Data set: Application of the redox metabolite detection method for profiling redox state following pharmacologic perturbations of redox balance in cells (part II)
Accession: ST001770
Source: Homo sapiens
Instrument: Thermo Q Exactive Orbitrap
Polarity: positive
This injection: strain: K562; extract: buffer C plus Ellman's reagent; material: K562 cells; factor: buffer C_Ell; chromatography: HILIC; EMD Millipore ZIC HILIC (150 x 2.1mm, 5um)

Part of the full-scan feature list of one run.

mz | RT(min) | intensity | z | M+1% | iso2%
75.100 | 1.96 | 1.2e6 | - | - | -
217.107 | 1.96 | 1.1e6 | - | - | -
380.163 | 2.00 | 4.1e8 | 1 | 20 | 4
335.105 | 2.00 | 3.8e8 | 1 | 18 | 4
160.042 | 2.00 | 2.2e8 | 1 | 7 | 4
176.070 | 2.00 | 8.5e7 | 1 | 11 | -
408.194 | 2.00 | 1.4e7 | 1 | 23 | 5
352.132 | 2.00 | 1.1e7 | 1 | 15 | -
357.087 | 2.00 | 9.6e6 | 1 | 14 | -
691.185 | 2.00 | 5.7e6 | - | - | -
307.110 | 2.00 | 3.9e6 | 1 | 10 | -
373.061 | 2.00 | 3.1e6 | - | - | -
91.054 | 2.00 | 2.5e6 | - | - | -
189.069 | 2.00 | 1.9e6 | - | - | -
161.042 | 2.00 | 1.5e6 | - | - | -
149.060 | 2.00 | 1.2e6 | - | - | -
74.096 | 2.07 | 2.0e7 | - | - | -
149.117 | 2.07 | 3.2e6 | - | - | -
343.294 | 2.07 | 1.5e6 | 1 | 19 | -
432.280 | 2.07 | 1.1e6 | - | - | -
309.126 | 2.10 | 2.1e7 | 1 | 16 | 3
388.253 | 2.10 | 1.6e6 | - | - | -
84.508 | 2.14 | 2.5e6 | - | - | -
344.227 | 2.14 | 2.0e6 | 1 | 15 | -
135.101 | 2.18 | 1.3e6 | - | - | -
283.174 | 2.18 | 1.1e6 | - | - | -
300.201 | 2.21 | 2.0e6 | - | - | -
180.102 | 2.21 | 1.3e6 | - | - | -
573.237 | 2.25 | 1.1e7 | 1 | 32 | 7
239.148 | 2.25 | 9.6e6 | 1 | 9 | 1
528.179 | 2.25 | 9.1e6 | 1 | 30 | -
284.206 | 2.25 | 2.7e6 | - | - | -
256.175 | 2.25 | 2.3e6 | - | - | -
353.116 | 2.25 | 2.2e6 | 1 | 17 | -
240.180 | 2.32 | 1.5e6 | - | - | -
195.123 | 2.36 | 8.0e6 | 1 | 9 | -
139.123 | 2.43 | 1.5e6 | 1 | 10 | -
114.091 | 2.43 | 1.2e6 | 1 | 9 | -
160.076 | 2.46 | 1.5e6 | 1 | 11 | -
84.508 | 2.50 | 1.2e6 | - | - | -
74.096 | 2.54 | 1.7e7 | - | - | -
74.096 | 2.61 | 1.8e7 | - | - | -
74.096 | 2.68 | 1.8e7 | - | - | -
151.096 | 2.68 | 6.1e6 | 1 | 6 | -
194.081 | 2.68 | 4.6e6 | 1 | 10 | -
168.123 | 2.68 | 1.5e6 | - | - | -
355.063 | 2.68 | 1.3e6 | 1 | 21 | -
239.139 | 2.72 | 2.0e6 | 1 | 13 | -
298.096 | 2.75 | 3.6e7 | 1 | 11 | 4
130.086 | 2.75 | 1.3e6 | 1 | 7 | -
136.062 | 2.75 | 1.3e6 | 1 | 7 | -
79.021 | 2.82 | 3.3e6 | - | - | -
74.096 | 2.90 | 1.8e7 | - | - | -
339.263 | 2.90 | 1.2e6 | - | - | -
79.021 | 2.93 | 3.6e8 | - | - | -
74.096 | 2.97 | 1.8e7 | - | - | -
79.040 | 2.97 | 1.4e6 | - | - | -
79.021 | 3.00 | 6.6e8 | 1 | 0 | 5
157.035 | 3.00 | 1.8e7 | 1 | 5 | 9
80.024 | 3.00 | 1.5e7 | - | - | -
80.021 | 3.00 | 5.4e6 | - | - | -
123.055 | 3.04 | 3.8e7 | 1 | 6 | -
79.003 | 3.04 | 1.5e6 | - | - | -
284.196 | 3.04 | 1.2e6 | - | - | -
79.040 | 3.04 | 1.2e6 | - | - | -
246.170 | 3.08 | 3.7e7 | 1 | 12 | 1
167.093 | 3.08 | 4.1e6 | 1 | 8 | -
417.020 | 3.08 | 1.2e6 | 1 | 25 | -
97.076 | 3.15 | 3.3e6 | 1 | 5 | -
130.159 | 3.15 | 2.0e6 | 1 | 11 | -
144.982 | 3.15 | 1.5e6 | - | - | -
355.063 | 3.18 | 2.6e7 | 1 | 22 | 4
171.113 | 3.18 | 1.9e6 | 1 | 21 | -
79.021 | 3.26 | 6.7e7 | - | - | -
74.096 | 3.26 | 1.4e7 | - | - | -
477.950 | 3.29 | 5.3e6 | 1 | 18 | 15
505.981 | 3.29 | 1.5e6 | 1 | 20 | 21
74.096 | 3.40 | 1.4e7 | - | - | -
185.092 | 3.47 | 2.0e6 | 1 | 7 | -
79.021 | 3.54 | 2.1e7 | - | - | -
377.145 | 3.54 | 1.9e6 | 1 | 16 | -
137.046 | 3.54 | 1.2e6 | - | - | -
232.154 | 3.58 | 3.2e7 | 1 | 11 | 1
353.116 | 3.58 | 1.4e7 | 1 | 18 | 2
152.070 | 3.58 | 8.3e6 | 1 | 9 | -
309.126 | 3.58 | 1.6e6 | 1 | 20 | -
170.081 | 3.61 | 8.3e7 | 1 | 8 | -
74.096 | 3.68 | 1.1e7 | - | - | -
124.087 | 3.68 | 4.3e6 | - | - | -
474.009 | 3.72 | 5.9e7 | 1 | 18 | 12
878.876 | 3.72 | 5.5e6 | 1 | 39 | 35
168.065 | 3.72 | 4.2e6 | 1 | 11 | -
466.907 | 3.72 | 3.3e6 | 1 | 17 | -
445.945 | 3.72 | 1.4e6 | - | - | -
873.920 | 3.75 | 2.5e6 | 1 | 41 | 37
150.055 | 3.75 | 1.7e6 | - | - | -
445.977 | 3.79 | 1.9e8 | 1 | 18 | 13
450.932 | 3.79 | 1.6e7 | 1 | 16 | 13
410.940 | 3.79 | 1.8e6 | - | - | -
846.903 | 3.82 | 2.2e6 | 1 | 38 | 33
446.010 | 3.82 | 1.2e6 | - | - | -
335.105 | 3.97 | 6.7e7 | 1 | 17 | 4
414.029 | 4.11 | 1.8e6 | - | - | -
443.040 | 4.21 | 2.6e6 | - | - | -
442.037 | 4.32 | 1.4e7 | - | - | -
136.062 | 4.32 | 8.6e6 | 1 | 7 | -
290.123 | 4.32 | 1.2e6 | - | - | -
218.138 | 4.39 | 8.3e6 | 1 | 10 | -
117.085 | 4.50 | 4.9e6 | - | - | -
114.066 | 4.53 | 3.6e7 | 1 | 4 | -
414.050 | 4.53 | 1.4e6 | - | - | -
120.081 | 4.57 | 2.7e6 | - | - | -
414.042 | 4.60 | 2.3e6 | - | - | -
413.960 | 4.60 | 1.2e6 | - | - | -
414.005 | 4.64 | 8.7e8 | 1 | 16 | 8
809.977 | 4.64 | 1.5e7 | 1 | 40 | 25
378.968 | 4.64 | 6.8e6 | 1 | 17 | 9
417.996 | 4.64 | 1.2e6 | - | - | -
220.118 | 4.67 | 1.3e8 | 1 | 9 | 1
413.982 | 4.67 | 3.9e6 | - | - | -
202.107 | 4.67 | 2.9e6 | 1 | 11 | -
121.084 | 4.67 | 2.5e6 | - | - | -
413.968 | 4.67 | 2.4e6 | - | - | -
511.138 | 4.67 | 1.5e6 | 1 | 41 | -
396.979 | 4.67 | 1.2e6 | - | - | -
245.095 | 4.71 | 8.3e6 | 1 | 8 | 3
74.096 | 4.71 | 4.8e6 | - | - | -
353.116 | 4.74 | 1.6e8 | 1 | 17 | 4
198.087 | 4.74 | 2.3e7 | 1 | 8 | -
309.126 | 4.74 | 2.0e7 | 1 | 15 | 4
160.042 | 4.74 | 3.3e6 | 1 | 7 | -
103.054 | 4.74 | 3.2e6 | - | - | -
120.081 | 4.78 | 1.6e8 | 1 | 9 | -
176.113 | 4.78 | 1.3e7 | - | - | -
562.058 | 4.78 | 5.9e6 | 1 | 24 | 8
687.214 | 4.78 | 4.6e6 | 1 | 40 | 13
131.049 | 4.78 | 2.1e6 | 1 | 8 | -
398.977 | 4.78 | 1.8e6 | - | - | -
166.095 | 4.78 | 1.4e6 | - | - | -
166.086 | 4.81 | 2.5e8 | 1 | 10 | -
129.105 | 4.81 | 6.2e6 | - | - | -
172.106 | 4.81 | 4.5e6 | - | - | -
124.087 | 4.81 | 3.7e6 | - | - | -
171.076 | 4.81 | 3.3e6 | 1 | 10 | -
149.060 | 4.81 | 2.8e6 | 1 | 9 | -
126.101 | 4.81 | 2.6e6 | - | - | -
175.110 | 4.81 | 1.3e6 | - | - | -
120.076 | 4.81 | 1.1e6 | - | - | -
146.081 | 4.92 | 1.6e6 | 1 | 7 | -
418.961 | 4.96 | 2.1e7 | 1 | 15 | 8
814.933 | 4.96 | 7.9e6 | 1 | 36 | 23
124.087 | 4.96 | 4.0e6 | - | - | -
294.154 | 4.96 | 2.3e6 | - | - | -
761.587 | 4.96 | 1.4e6 | - | - | -
434.935 | 4.99 | 2.5e6 | 1 | 18 | 17
132.102 | 5.13 | 3.5e6 | - | - | -
112.051 | 5.13 | 2.5e6 | 1 | 5 | -
86.096 | 5.20 | 8.3e6 | - | - | -
141.066 | 5.20 | 2.9e6 | 1 | 7 | -
133.105 | 5.20 | 1.8e6 | - | - | -
142.063 | 5.20 | 1.4e6 | - | - | -
528.074 | 5.31 | 2.7e6 | 1 | 24 | 8
836.914 | 5.31 | 2.1e6 | 1 | 27 | -
86.096 | 5.35 | 5.8e7 | - | - | -
209.092 | 5.35 | 6.1e6 | 1 | 11 | -
139.119 | 5.35 | 3.9e6 | - | - | -
171.113 | 5.35 | 3.8e6 | 1 | 12 | -
192.065 | 5.35 | 1.8e6 | 1 | 11 | -
203.103 | 5.35 | 1.3e6 | - | - | -
144.102 | 5.35 | 1.1e6 | 1 | 9 | -
132.096 | 5.38 | 1.2e6 | - | - | -
133.105 | 5.42 | 1.2e7 | - | - | -
74.096 | 5.42 | 8.1e6 | - | - | -
86.097 | 5.45 | 3.0e7 | 1 | 10 | -
204.123 | 5.60 | 1.1e8 | 1 | 10 | 1
162.076 | 5.67 | 8.8e6 | 1 | 7 | -
124.087 | 5.67 | 3.1e6 | 1 | 9 | -
86.096 | 5.70 | 3.5e7 | - | - | -
130.086 | 5.74 | 1.6e6 | 1 | 7 | 20
86.096 | 5.78 | 6.6e7 | 1 | 0 | -
127.061 | 5.78 | 2.5e6 | - | - | -
132.096 | 5.78 | 1.3e6 | - | - | -
132.102 | 5.81 | 1.9e8 | 1 | 0 | -
133.105 | 5.81 | 1.3e7 | 1 | 3 | -
87.100 | 5.81 | 3.5e6 | - | - | -
139.119 | 5.81 | 3.5e6 | - | - | -
86.096 | 5.85 | 5.2e7 | 1 | 0 | -
130.159 | 5.85 | 2.1e6 | - | - | -
118.086 | 5.88 | 2.3e8 | 1 | 6 | -
235.165 | 5.88 | 4.4e6 | 1 | 9 | -
133.072 | 5.99 | 1.7e6 | - | - | -
248.149 | 5.99 | 1.4e6 | 1 | 14 | -
150.058 | 6.10 | 5.8e7 | 1 | 5 | 5
155.054 | 6.10 | 1.1e7 | 1 | 3 | -
133.032 | 6.10 | 1.1e7 | 1 | 5 | 4
104.053 | 6.10 | 2.9e6 | 1 | 4 | 5
216.134 | 6.10 | 1.8e6 | - | - | -
199.107 | 6.10 | 1.5e6 | - | - | -
188.071 | 6.13 | 3.4e7 | 1 | 12 | 1
205.097 | 6.13 | 3.3e7 | 1 | 12 | 1
